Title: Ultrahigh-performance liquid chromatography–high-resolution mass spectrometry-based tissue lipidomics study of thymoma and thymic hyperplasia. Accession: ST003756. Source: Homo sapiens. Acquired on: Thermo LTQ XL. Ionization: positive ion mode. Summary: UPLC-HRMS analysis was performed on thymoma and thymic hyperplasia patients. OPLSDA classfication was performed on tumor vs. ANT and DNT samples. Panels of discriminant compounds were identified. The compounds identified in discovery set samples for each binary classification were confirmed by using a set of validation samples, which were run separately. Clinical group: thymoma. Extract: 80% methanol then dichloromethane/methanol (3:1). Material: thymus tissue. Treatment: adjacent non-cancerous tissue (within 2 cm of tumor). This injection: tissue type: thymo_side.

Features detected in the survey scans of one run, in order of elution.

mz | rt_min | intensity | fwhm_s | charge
228.150 | 17.56 | 3.8e3 | 7 | -
618.113 | 17.56 | 3.5e3 | 9 | -
822.787 | 17.56 | 3.1e3 | 13 | -
241.452 | 17.56 | 2.9e3 | 9 | -
987.914 | 17.56 | 2.8e3 | 7 | -
860.804 | 17.58 | 1.6e4 | 8 | 1
886.820 | 17.58 | 8.8e3 | 7 | 1
502.290 | 17.58 | 8.3e3 | 7 | -
899.744 | 17.58 | 6.8e3 | 6 | 1
835.792 | 17.58 | 5.5e3 | 7 | -
786.766 | 17.61 | 1.1e4 | 6 | 1
702.540 | 17.61 | 3.3e3 | 4 | -
914.849 | 17.61 | 3.3e3 | 6 | 1
783.723 | 17.63 | 3.0e3 | 19 | -
171.149 | 17.65 | 4.4e4 | 30 | -
918.845 | 17.65 | 3.4e4 | 8 | 1
862.819 | 17.65 | 1.3e4 | 9 | 1
888.835 | 17.65 | 8.7e3 | 9 | 1
890.850 | 17.65 | 8.3e3 | 8 | 1
478.290 | 17.65 | 6.9e3 | 6 | 1
728.555 | 17.65 | 3.6e3 | 6 | -
920.860 | 17.66 | 2.2e4 | 8 | 1
946.875 | 17.66 | 1.8e4 | 8 | 1
836.803 | 17.66 | 8.8e3 | 8 | 1
916.864 | 17.66 | 5.5e3 | 6 | -
868.821 | 17.66 | 3.9e3 | 12 | -
892.830 | 17.68 | 4.3e4 | 9 | 1
864.835 | 17.68 | 5.8e3 | 7 | 1
885.784 | 17.70 | 1.3e4 | 6 | 1
598.574 | 17.70 | 3.3e3 | 22 | -
100.986 | 17.72 | 2.4e4 | 6 | -
101.098 | 17.72 | 1.3e4 | 5 | -
806.792 | 17.72 | 4.4e3 | 6 | -
111.054 | 17.72 | 3.9e3 | 5 | -
901.759 | 17.72 | 3.2e3 | 15 | 1
116.143 | 17.73 | 6.8e4 | 15 | -
166.086 | 17.75 | 3.1e3 | 27 | -
103.653 | 17.77 | 1.8e4 | 7 | 3
103.764 | 17.77 | 9.5e3 | 5 | -
106.767 | 17.77 | 7.5e3 | 4 | -
121.120 | 17.77 | 6.9e3 | 13 | -
986.907 | 17.79 | 1.7e4 | 7 | 1
937.816 | 17.79 | 4.4e3 | 8 | 1
100.762 | 17.80 | 2.6e4 | 7 | -
103.877 | 17.80 | 1.5e4 | 5 | -
100.874 | 17.80 | 1.4e4 | 5 | -
196.757 | 17.80 | 7.7e3 | 11 | -
911.799 | 17.82 | 1.1e4 | 7 | 1
890.851 | 17.89 | 6.8e3 | 8 | -
814.797 | 17.89 | 3.1e3 | 6 | -
918.879 | 17.91 | 4.9e3 | 6 | -
892.863 | 17.93 | 4.4e3 | 7 | -
